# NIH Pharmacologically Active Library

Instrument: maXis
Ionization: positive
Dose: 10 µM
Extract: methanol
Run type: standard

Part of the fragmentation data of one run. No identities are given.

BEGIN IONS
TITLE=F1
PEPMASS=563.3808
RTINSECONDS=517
561.5468 37
561.5062 29
561.3966 100
525.3916 24
523.6915 26
523.3864 28
519.2829 29
496.3036 24
486.9966 33
471.3608 30
452.2563 32
445.2660 28
443.2692 29
437.2265 25
425.3724 25
420.8364 34
413.2441 24
411.2640 27
402.4203 24
369.2182 24
354.3266 23
342.7859 26
331.1717 23
282.2822 33
276.0902 29
251.1565 31
226.9496 25
226.0839 41
205.0820 23
191.0620 31
169.1589 25
147.1173 26
122.0995 27
109.0984 28
100.0754 37
84.9404 30
END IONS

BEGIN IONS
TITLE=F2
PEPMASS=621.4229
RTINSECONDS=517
619.5359 52
619.4773 56
619.4114 100
619.1951 58
618.6010 44
618.4202 95
618.3824 62
583.4781 45
579.4037 59
578.4412 45
577.8477 53
577.4746 47
563.3713 53
540.4708 46
522.9630 42
489.2215 52
477.2949 48
463.2723 46
455.2070 48
453.3660 52
441.3479 44
441.2057 42
437.2224 48
340.3545 59
323.8923 47
301.9096 59
284.3089 45
271.9784 46
246.7663 54
240.9513 46
231.2181 42
231.0970 45
227.1985 47
216.9284 42
177.1302 48
135.0124 54
END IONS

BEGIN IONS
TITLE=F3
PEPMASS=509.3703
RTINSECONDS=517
509.3697 36
507.4495 29
507.3218 100
507.2730 29
506.3370 46
492.4593 54
484.3167 32
469.3673 32
468.3582 31
467.3311 29
466.3210 30
465.3651 39
451.2918 33
411.3891 42
397.8023 33
363.3181 31
361.2195 31
327.8480 30
293.9092 43
289.1923 28
284.8394 34
258.2104 32
233.8068 33
217.9350 35
209.1291 28
205.1931 43
175.1544 34
169.1045 28
158.9982 36
153.1651 36
151.1813 36
147.1197 33
132.9885 33
97.0700 33
END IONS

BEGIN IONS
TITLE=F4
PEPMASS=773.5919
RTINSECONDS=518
773.5945 100
773.5850 67
771.4858 68
768.2419 40
767.0729 39
692.4443 39
605.3702 33
591.3892 32
509.3373 69
488.9839 31
480.2649 41
473.0652 37
444.3257 36
429.1242 44
429.0830 60
355.0711 58
303.1905 33
299.0651 52
297.9698 37
294.9474 33
281.0411 32
266.9968 31
265.9621 32
245.0934 30
235.1233 31
226.9406 35
225.0347 31
220.2003 34
220.1769 92
219.1748 75
207.0372 43
205.2388 49
196.0181 31
177.0852 30
170.9627 31
94.0640 35
END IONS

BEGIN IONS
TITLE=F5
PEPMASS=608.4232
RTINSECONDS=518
608.4151 100
606.4298 19
606.3753 17
605.3917 16
600.1181 12
552.4785 12
543.4820 11
499.5362 12
492.8949 11
430.0850 11
415.0328 21
402.9667 12
400.9923 20
378.1628 12
356.0745 36
355.0645 37
342.0305 12
314.2896 12
299.0614 18
297.2417 12
285.0087 52
281.0497 18
267.9988 14
267.0021 58
240.0930 20
239.1050 21
236.2872 13
225.0352 17
222.0854 18
221.0853 20
219.9373 11
207.0316 11
192.0976 11
151.0466 12
149.0504 25
147.0653 21
END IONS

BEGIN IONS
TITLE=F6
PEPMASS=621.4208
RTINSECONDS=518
619.4669 27
619.4106 100
619.3311 26
618.6498 26
618.5211 24
617.8630 28
595.8887 26
580.4767 41
579.4505 30
556.4667 27
553.3881 27
522.2664 27
511.2543 24
502.4274 32
499.3895 26
498.2604 24
492.7668 24
486.7941 27
476.3209 23
454.8245 34
452.0655 23
420.2850 24
409.2721 25
371.2283 26
370.2741 27
313.1791 69
280.9926 26
249.1290 26
235.1353 31
226.9583 32
216.9253 25
173.1633 23
140.1196 25
137.1296 34
122.0977 25
115.0714 27
END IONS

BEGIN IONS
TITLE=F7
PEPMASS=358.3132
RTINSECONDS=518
358.3109 100
356.3372 15
345.1812 20
344.2955 15
343.2791 24
342.3214 13
342.2763 50
340.2807 11
338.3450 13
329.2762 11
329.2473 11
328.2766 11
316.8493 9
300.1758 10
293.1724 10
287.1446 10
286.7064 10
279.1441 8
273.1019 14
264.0736 8
258.2137 12
256.1805 15
255.1812 11
252.1223 14
248.2095 16
247.1852 12
246.1724 12
245.1804 13
219.1618 13
216.1404 13
206.1491 10
184.1083 10
182.0751 9
150.0844 9
145.1060 12
94.0620 11
END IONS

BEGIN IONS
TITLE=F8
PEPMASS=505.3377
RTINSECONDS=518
505.3356 100
503.4268 62
503.3535 35
503.3188 22
502.3711 20
500.4085 24
488.3542 24
467.3341 23
466.3699 22
465.3690 24
465.3076 19
438.2421 25
430.3492 21
421.2321 24
400.7886 27
400.6930 22
389.1442 26
371.6656 21
360.2589 25
297.2211 21
266.1865 32
257.1913 25
254.1648 21
254.1331 31
247.2509 32
247.1351 22
241.2416 24
199.1541 23
187.0854 28
184.8890 26
175.1490 24
165.0014 25
126.9610 22
120.0823 22
95.0858 24
END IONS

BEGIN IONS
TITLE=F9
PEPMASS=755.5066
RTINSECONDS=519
755.5079 100
713.3859 22
712.8016 17
712.3787 44
711.4509 15
711.3832 88
710.7361 15
701.4335 15
697.3802 23
696.3537 17
695.3554 15
689.4720 16
682.2738 16
668.7573 15
655.3068 16
653.3127 15
583.5016 16
545.4929 19
511.0518 18
489.1818 15
488.1827 15
455.1981 15
444.3379 16
384.3379 16
366.1761 15
354.0678 16
307.1226 14
285.0070 18
282.9477 15
281.1528 16
195.9093 20
192.1583 22
179.1462 15
173.0900 14
123.1198 16
120.0823 17
END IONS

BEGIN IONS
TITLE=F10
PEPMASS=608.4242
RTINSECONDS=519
608.4174 100
606.4230 4
560.0831 2
521.4753 3
418.9883 5
417.0110 3
401.9844 3
400.9778 6
397.4051 2
385.4312 2
357.0694 3
356.0690 6
355.0668 8
326.9702 2
300.0608 5
299.0641 6
286.0091 3
285.0077 6
281.0492 3
278.2802 2
268.0005 3
266.9994 5
250.9671 3
240.0992 3
239.0959 5
224.0772 2
222.0874 4
221.0826 6
219.9108 2
207.0361 2
192.9731 3
149.0645 4
149.0441 6
147.0653 14
131.0388 3
122.0961 3
END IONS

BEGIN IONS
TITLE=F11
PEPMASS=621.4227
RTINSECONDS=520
621.4170 100
619.8887 7
619.5075 6
619.4025 25
618.4816 7
618.4272 8
618.1401 6
617.4575 7
606.5370 9
583.6796 8
579.3840 6
555.5142 6
541.5490 6
512.2359 7
459.3051 6
459.2581 6
455.1897 9
439.3929 7
437.2095 6
391.9763 6
359.3718 7
358.9456 6
340.8060 7
340.3469 7
338.6526 8
311.2893 6
310.3152 7
286.0968 8
271.2304 6
265.9496 8
242.9541 8
240.9604 6
217.0719 7
195.1023 6
190.0728 7
108.0830 9
END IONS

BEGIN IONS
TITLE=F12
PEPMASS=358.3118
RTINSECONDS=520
358.3068 100
349.7816 16
346.7434 11
344.2863 11
343.2987 13
343.2737 11
342.2786 80
341.2503 15
328.2714 8
326.9906 15
313.2003 7
302.2138 12
300.2207 14
299.1698 13
275.1747 11
268.2916 11
260.1618 13
245.1804 8
242.0677 10
232.1696 13
231.1616 15
230.1478 17
213.1458 11
212.0982 11
186.1230 14
174.0865 12
174.0550 13
167.9855 11
161.1283 8
150.0941 7
149.1471 9
149.0985 12
107.0870 15
106.0863 9
88.9411 14
65.0637 7
END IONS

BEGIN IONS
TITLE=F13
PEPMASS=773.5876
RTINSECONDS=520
772.0318 12
771.4888 14
770.9998 12
744.4702 12
716.3675 11
704.4573 9
674.8963 11
660.2511 18
646.3635 10
524.9489 11
457.2940 11
445.7529 11
418.2489 11
355.0679 18
305.1783 10
304.1787 10
281.0538 10
265.9561 11
244.1158 13
225.0524 9
224.8584 11
223.0627 14
220.1726 14
219.1737 100
203.1312 11
202.1198 10
196.1127 11
186.1312 11
185.1311 11
185.1142 12
184.1165 11
170.0971 10
163.1110 14
122.0972 12
108.0800 10
94.0793 10
END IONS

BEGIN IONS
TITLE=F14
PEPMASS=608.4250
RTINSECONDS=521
608.4193 100
606.8915 2
606.4156 1
605.8859 1
557.8956 1
518.9928 1
419.9788 1
418.9918 3
415.0355 3
405.8934 1
402.9622 1
401.9669 1
400.9837 2
372.9833 1
356.0712 3
355.0714 1
344.9732 2
325.0898 1
301.0593 1
299.0609 3
285.0070 2
283.0366 2
281.0475 3
268.9774 1
268.0078 1
266.9975 7
265.0159 1
239.0937 4
231.7783 1
225.0435 3
222.0752 1
221.0858 6
158.9681 2
149.0457 5
147.0652 2
133.0146 1
END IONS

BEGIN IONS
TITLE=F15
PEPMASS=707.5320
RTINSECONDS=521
705.4854 12
684.9598 8
669.4396 11
669.4265 14
625.0679 8
609.4254 9
608.4207 10
587.4284 8
586.4328 21
586.0772 8
585.2440 8
583.4927 8
530.3703 34
492.4316 8
475.3056 8
474.3096 33
458.8151 10
418.2520 30
410.7436 8
363.1974 8
359.2062 8
260.1685 9
150.1236 8
147.1174 8
138.1338 8
124.0845 9
123.0971 15
122.0968 100
122.0753 8
121.9105 9
121.8731 8
121.0856 8
107.0773 11
61.0343 9
55.0380 8
50.9855 10
END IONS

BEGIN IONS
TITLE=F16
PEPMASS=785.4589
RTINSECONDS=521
785.4539 100
783.8885 13
783.2300 12
783.1833 33
782.5257 22
782.1870 26
781.5498 17
780.1984 11
750.8326 12
646.3793 12
630.1337 13
620.9199 12
590.0155 15
495.2623 13
475.2796 12
430.8701 13
422.7003 11
385.2285 12
380.1669 13
364.1798 11
360.2329 12
304.1582 11
260.8303 17
257.1501 13
215.9622 12
202.1806 17
201.1507 11
200.1455 13
199.1211 14
196.1102 15
185.1145 13
161.1006 12
151.0101 21
129.9840 13
128.0466 12
98.9616 12
END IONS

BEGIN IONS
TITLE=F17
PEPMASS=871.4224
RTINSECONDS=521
871.4151 100
869.1857 17
868.2471 14
856.6042 14
836.9998 14
785.8568 15
755.4828 15
641.3443 14
611.3950 19
595.3308 24
594.3371 24
529.1393 14
525.3371 16
364.1786 15
332.2048 16
289.2466 15
287.0135 21
286.2142 25
286.1408 17
282.1886 17
282.0549 14
281.0430 14
268.0317 16
267.0090 16
251.0493 14
229.9458 16
226.9466 20
226.0359 16
225.0452 20
223.0596 14
207.0371 15
185.0820 16
160.9920 20
158.9580 14
109.0776 15
98.9814 16
END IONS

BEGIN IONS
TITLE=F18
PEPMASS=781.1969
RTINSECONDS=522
779.5515 80
779.4928 66
779.1902 49
779.0202 83
778.5510 100
778.5129 68
778.1372 47
777.5673 45
702.3590 64
646.3338 49
645.3644 54
608.4210 74
510.3508 51
474.3169 58
439.2195 43
438.3218 49
389.2389 58
357.0819 51
349.2239 52
342.0140 53
315.0313 51
297.9355 57
251.1534 54
239.9638 43
223.0671 43
219.1738 65
215.1207 46
212.0143 45
206.9990 46
201.1111 53
192.1061 59
175.1308 45
149.0452 55
136.1085 49
123.0934 53
122.0945 88
END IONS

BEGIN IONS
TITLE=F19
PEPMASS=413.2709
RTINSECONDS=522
413.2725 63
411.3166 59
411.2802 42
411.1632 45
410.3726 59
399.1850 55
398.2868 53
396.3627 52
384.2447 44
330.2018 47
315.1833 58
311.2453 56
273.2305 39
265.1455 31
247.1354 17
244.0725 39
234.1386 23
199.1543 45
182.1022 48
174.1051 61
173.0745 67
171.1007 69
159.0986 58
150.0138 59
148.0797 100
144.0627 53
135.1373 31
135.1211 77
125.0865 48
101.9819 94
END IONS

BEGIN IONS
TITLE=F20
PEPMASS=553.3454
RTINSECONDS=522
551.6339 5
551.4034 8
551.3627 8
550.8337 5
550.6277 11
550.4819 5
550.3403 5
534.4037 5
517.3120 6
513.4083 6
509.8788 5
499.2842 7
498.2810 40
497.6615 5
497.4294 6
497.3419 5
497.2798 100
496.9957 5
452.4808 5
442.2176 17
441.2134 28
440.8297 5
386.1596 4
385.1523 9
369.3101 5
369.2045 5
354.8927 5
341.1849 5
336.8717 5
300.3728 6
298.3466 6
239.1444 4
233.8890 5
214.1118 4
202.9953 4
129.0643 4
END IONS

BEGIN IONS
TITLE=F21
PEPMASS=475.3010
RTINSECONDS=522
473.3876 26
473.3375 26
472.5414 19
446.3209 17
431.2834 15
413.3333 17
397.3579 18
393.2110 17
387.2272 17
364.1781 15
363.1700 29
362.8176 16
343.1251 21
329.2153 17
312.1273 18
308.1131 47
307.1088 100
303.1317 15
277.1760 19
273.1844 15
269.0521 18
252.0546 27
251.1219 19
251.0459 67
221.1288 16
186.8163 17
180.1629 15
175.0149 33
154.0186 16
153.0814 20
149.1303 17
134.0291 19
121.0134 19
97.0425 16
89.8709 22
57.9929 16
END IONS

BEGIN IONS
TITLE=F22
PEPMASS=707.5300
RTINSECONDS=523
705.5159 7
593.4530 5
588.8655 4
587.4459 8
586.4359 14
531.3811 11
530.3719 15
494.4035 4
491.2664 5
475.3219 22
474.3103 42
449.2226 4
426.7076 4
418.2477 21
410.2638 5
370.2784 6
362.1865 6
342.2352 4
306.1052 4
281.3468 4
278.9084 6
261.2065 4
147.1343 5
136.1085 5
124.0902 4
123.0978 17
122.9676 5
122.0967 100
121.9522 6
120.0803 6
108.0780 7
107.0800 5
106.0648 5
86.9980 5
84.9881 5
63.9130 5
END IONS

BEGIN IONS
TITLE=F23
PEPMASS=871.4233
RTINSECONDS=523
786.4819 41
755.4889 39
718.6383 29
670.4011 28
631.8035 29
609.5461 28
594.3356 49
589.3583 31
547.3080 30
475.2962 30
461.3334 28
360.0743 32
359.0591 41
359.0101 34
358.0707 57
288.2151 35
287.0388 28
286.2121 100
285.2003 75
283.0428 33
277.0038 43
266.1284 29
264.1548 27
251.9931 27
242.8396 29
236.9856 28
213.1054 29
212.0404 41
211.0331 32
210.1233 56
208.0225 31
157.1265 36
151.0272 38
150.0943 32
117.0894 31
111.1158 29
END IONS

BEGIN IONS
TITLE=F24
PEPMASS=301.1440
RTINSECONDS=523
299.2597 26
299.2210 88
299.1562 42
286.1610 47
281.1732 58
259.1808 38
257.1725 27
254.0985 46
252.0784 36
243.1996 59
239.1260 58
229.2039 68
228.0934 37
227.0636 47
224.1370 36
215.1178 47
212.2289 100
212.1438 43
212.1129 49
202.0833 29
199.1357 56
198.1305 41
187.0993 38
183.1027 23
181.0830 41
178.8163 58
176.1489 40
169.0787 27
167.0635 33
107.0830 50
91.0540 40
59.9477 58
END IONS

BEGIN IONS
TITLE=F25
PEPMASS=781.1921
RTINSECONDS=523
781.1948 100
779.5106 20
779.0092 15
778.8370 18
778.6000 14
741.4926 13
608.4001 14
535.3289 12
439.2265 14
431.2834 13
418.2480 14
416.0447 12
372.1151 12
362.0219 12
360.0322 21
357.0564 12
343.0176 14
341.0173 20
300.0713 20
294.1960 14
286.0211 14
285.0119 17
256.2445 13
251.1597 14
251.1345 12
250.1829 23
246.1228 12
225.0437 12
223.0653 22
213.1228 16
209.0227 16
198.1205 12
197.1057 12
149.0439 12
147.0694 13
122.0929 14
END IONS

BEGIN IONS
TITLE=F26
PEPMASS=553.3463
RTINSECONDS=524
551.6276 30
551.4209 24
551.3622 28
551.3098 15
550.6210 34
550.3661 15
516.2980 19
514.9828 19
513.3942 14
498.2758 50
497.2815 100
485.3944 16
465.2231 13
443.3191 24
441.2039 33
413.2033 15
397.3020 14
395.0638 17
385.1561 18
376.4001 16
363.1699 13
350.9589 15
348.1829 14
303.2076 16
301.1940 13
298.3442 18
274.2181 15
270.2839 13
237.1325 14
187.0746 16
181.1016 17
165.1677 13
157.0964 14
141.0494 15
110.9794 15
90.9799 21
END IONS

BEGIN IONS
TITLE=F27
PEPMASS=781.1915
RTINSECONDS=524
781.1880 100
778.9750 9
778.5353 10
777.5565 10
624.5649 9
602.5146 9
533.3960 9
499.3496 13
476.9946 9
375.2966 9
360.0342 9
357.0710 10
356.0670 19
355.0672 10
343.0289 13
341.0081 10
311.3328 9
302.0547 9
286.0130 10
285.0083 10
282.0780 9
268.9893 9
265.9521 9
255.9321 10
254.2251 10
197.1146 9
196.1100 9
193.1059 10
190.9904 9
176.1540 9
168.0604 9
167.0582 10
167.0376 8
147.0617 16
122.0997 11
50.0546 12
END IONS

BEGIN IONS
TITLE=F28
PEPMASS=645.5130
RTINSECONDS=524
643.8916 7
643.7755 8
643.6240 6
643.4932 6
643.1343 6
642.9172 7
642.4279 7
641.9336 6
610.5974 6
609.4236 23
609.3574 8
608.4173 100
600.9913 6
593.1373 6
586.4622 7
554.3843 7
538.2195 7
531.4121 8
531.3799 6
530.3780 6
475.3225 6
474.3066 6
443.3820 6
442.2554 7
426.4934 7
423.1707 7
418.2485 10
395.0044 7
379.8640 6
363.1775 11
362.1881 7
326.1418 6
325.8184 9
316.1978 7
153.0098 6
121.1008 7
END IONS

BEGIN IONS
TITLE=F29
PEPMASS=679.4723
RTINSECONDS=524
677.4438 100
676.4314 25
675.4756 24
633.4098 25
612.0491 25
608.4271 73
585.4794 26
584.6129 25
569.4956 24
551.2957 25
543.5146 25
532.3668 24
530.3619 36
511.2724 24
495.2507 34
478.4867 27
466.1594 24
441.2054 25
419.2330 36
418.2596 39
401.2232 24
359.0248 55
324.9783 29
321.0258 36
285.0273 30
244.1251 25
242.0089 23
236.1069 24
229.1254 25
218.0730 26
192.9427 25
150.1283 45
129.9885 30
107.9683 25
95.0645 65
94.0653 51
END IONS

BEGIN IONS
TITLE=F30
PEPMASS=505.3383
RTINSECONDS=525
505.3344 100
503.4541 12
503.4043 12
503.2442 11
502.2848 12
487.5146 11
484.4978 14
461.2992 12
449.2517 14
441.3099 11
434.2308 15
432.2920 14
410.0457 10
396.2474 13
393.1909 13
386.0528 16
344.9003 11
339.9835 12
331.2150 12
327.0626 11
324.2289 11
307.0876 11
287.2324 13
243.1279 16
242.1452 10
239.1411 11
231.2209 13
191.1857 16
167.9959 14
161.1333 14
123.9826 13
123.1176 11
122.0972 13
121.0986 10
109.1036 14
105.0699 12
END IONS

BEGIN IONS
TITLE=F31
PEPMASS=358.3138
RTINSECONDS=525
358.3086 100
350.0757 4
344.2818 4
343.2805 23
343.1873 5
342.2805 22
341.2874 4
338.2132 4
329.2870 4
328.2672 10
326.1417 4
316.2048 5
314.2437 4
310.2695 5
298.2101 4
265.8521 5
259.1868 4
258.1809 4
245.1777 10
244.1750 4
239.3042 5
234.0013 6
230.1555 7
220.0111 5
216.1390 4
214.1436 5
212.1039 4
203.1255 4
203.1000 4
177.9760 4
175.0963 5
152.8498 6
150.0527 4
147.1075 4
147.0761 4
95.0878 5
END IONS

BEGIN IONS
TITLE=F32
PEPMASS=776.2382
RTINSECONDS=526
774.5923 29
773.5918 30
693.9946 13
505.1075 11
429.0827 23
418.2839 12
415.0434 15
360.0226 18
359.0238 21
357.0677 37
356.0687 40
355.0677 100
343.0139 13
341.0221 20
326.9702 14
303.1694 15
300.0601 21
299.0626 55
287.0007 16
286.0024 12
285.0110 26
283.0321 20
282.0566 21
281.0475 42
268.9920 11
266.9999 38
226.0447 23
225.0435 12
223.0612 28
219.1735 43
190.0892 11
167.0530 17
150.0453 16
149.0443 12
147.0695 16
139.1131 13
END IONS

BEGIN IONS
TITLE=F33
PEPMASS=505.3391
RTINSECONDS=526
503.4539 44
503.4214 64
503.3625 52
503.3047 100
502.4183 56
502.3782 52
502.3336 48
491.5437 51
467.3245 46
466.3268 67
465.2916 49
452.3574 47
429.2846 44
422.8266 44
419.0862 51
399.7493 44
331.1098 48
326.7889 64
324.1499 56
317.3171 43
299.2765 86
296.2473 65
289.2882 62
274.2476 46
252.1792 44
238.8302 42
237.0404 70
226.1644 47
211.0877 52
187.8348 42
184.8874 48
177.1645 59
167.9985 53
147.0785 58
131.0547 60
91.0615 69
END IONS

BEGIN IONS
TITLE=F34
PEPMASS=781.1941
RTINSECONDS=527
779.4864 90
760.4559 53
752.9935 54
700.3645 58
693.9913 100
587.8467 49
430.0730 85
429.0788 66
373.6792 65
371.0923 48
362.0158 57
361.0341 51
361.0076 50
357.0672 49
356.0744 54
355.0721 84
345.2517 50
335.0658 54
301.0624 81
300.0543 49
291.3149 51
285.0085 50
281.0597 51
280.9662 50
266.9973 49
239.0982 50
226.9655 64
226.7967 50
226.0689 49
224.0701 78
223.0627 58
207.0302 57
167.0592 49
158.0159 54
147.8473 59
108.0883 60
END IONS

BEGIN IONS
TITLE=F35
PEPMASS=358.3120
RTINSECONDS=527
358.3109 100
354.3865 13
344.2946 11
343.2863 45
343.1839 12
342.2774 42
340.2627 10
328.2647 9
321.1508 15
315.2114 13
311.1925 15
302.2555 11
263.1173 12
258.1851 12
257.1915 10
246.1820 11
230.1540 10
216.0118 11
210.1030 10
202.1284 18
200.9559 20
199.0896 12
190.1333 12
189.1521 15
189.0508 15
183.0945 12
178.8269 13
174.1024 22
165.1320 12
158.8727 18
145.0390 12
141.1630 11
129.0959 9
119.9974 12
108.0800 9
105.0680 15
END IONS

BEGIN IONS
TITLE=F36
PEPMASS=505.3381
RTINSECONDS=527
505.3365 100
503.5035 19
503.4329 20
502.3928 27
502.3267 28
501.4112 14
492.7760 16
489.2303 17
486.3379 14
468.3347 16
467.3895 19
465.3739 15
465.3307 19
464.3138 20
458.5507 20
447.3725 17
405.2159 14
394.0598 17
393.3648 16
389.1995 27
387.2545 16
382.1952 19
379.3833 19
360.3575 15
311.2452 19
295.2414 14
265.9628 20
260.8913 16
227.1205 14
223.1458 17
213.1692 21
211.0503 17
155.0824 17
142.0606 17
137.1361 23
123.1132 17
END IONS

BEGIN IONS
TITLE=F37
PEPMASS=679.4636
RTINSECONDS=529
677.5568 69
677.5206 44
677.4427 100
676.9333 37
676.4401 37
675.4396 37
653.4520 30
637.4085 35
631.4430 40
607.3806 30
602.5783 30
594.2868 37
568.3423 32
563.1019 30
551.3427 33
540.4012 35
538.4029 67
537.4029 75
512.2271 34
495.2753 31
495.2033 31
483.2528 29
477.2817 31
439.3013 46
366.1802 31
355.0687 29
351.2425 30
341.0193 43
331.1680 31
264.2679 31
229.1285 29
227.0215 32
223.0625 31
199.1093 32
END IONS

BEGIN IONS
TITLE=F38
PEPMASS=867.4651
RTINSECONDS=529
865.6188 35
864.2399 32
669.9524 34
609.3540 60
595.3293 31
593.3268 65
563.3287 29
519.3201 32
472.2901 32
461.3279 49
429.0933 50
372.0151 30
371.0966 48
357.0704 29
356.0673 100
355.1624 37
355.0745 50
350.7689 31
342.0197 31
341.0193 34
329.3246 50
306.0388 32
300.0511 41
299.0620 68
283.0651 41
282.9579 29
269.0006 31
266.9939 98
255.2227 30
243.8641 29
223.0633 52
212.0374 38
207.0323 68
206.0893 32
133.1089 33
97.0660 34
END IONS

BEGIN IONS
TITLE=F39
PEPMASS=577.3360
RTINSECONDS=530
577.3301 25
575.5051 15
575.3808 25
574.3912 10
551.4641 9
550.0909 12
539.4210 10
537.4020 14
536.3846 9
535.3864 13
496.2236 9
489.6528 9
485.3200 9
476.2213 8
412.1523 9
411.1425 18
410.1412 23
409.1530 38
279.0877 11
243.9511 9
242.9591 16
242.8767 11
241.9661 23
241.8109 9
240.9581 100
224.9387 9
223.9581 10
222.9479 20
216.8697 14
198.9425 11
191.1748 14
188.9440 12
171.0485 10
168.9369 28
143.9050 11
136.9503 10
END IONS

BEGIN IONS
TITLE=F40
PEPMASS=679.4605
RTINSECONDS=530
679.4607 100
677.9143 10
677.4390 25
677.4202 39
676.4615 18
662.4727 11
644.7203 10
631.4229 10
628.0118 10
569.4150 12
538.4069 13
538.3674 10
511.2571 12
510.8137 11
509.9953 12
495.2697 30
483.2746 10
475.3530 10
455.1813 18
439.1844 17
414.7828 10
408.2181 12
383.1426 12
369.3672 11
347.2070 11
345.1629 13
341.3612 12
301.1664 11
268.2657 12
248.1532 12
221.0872 9
202.2076 14
179.0052 11
173.1373 14
171.1136 11
107.0747 16
END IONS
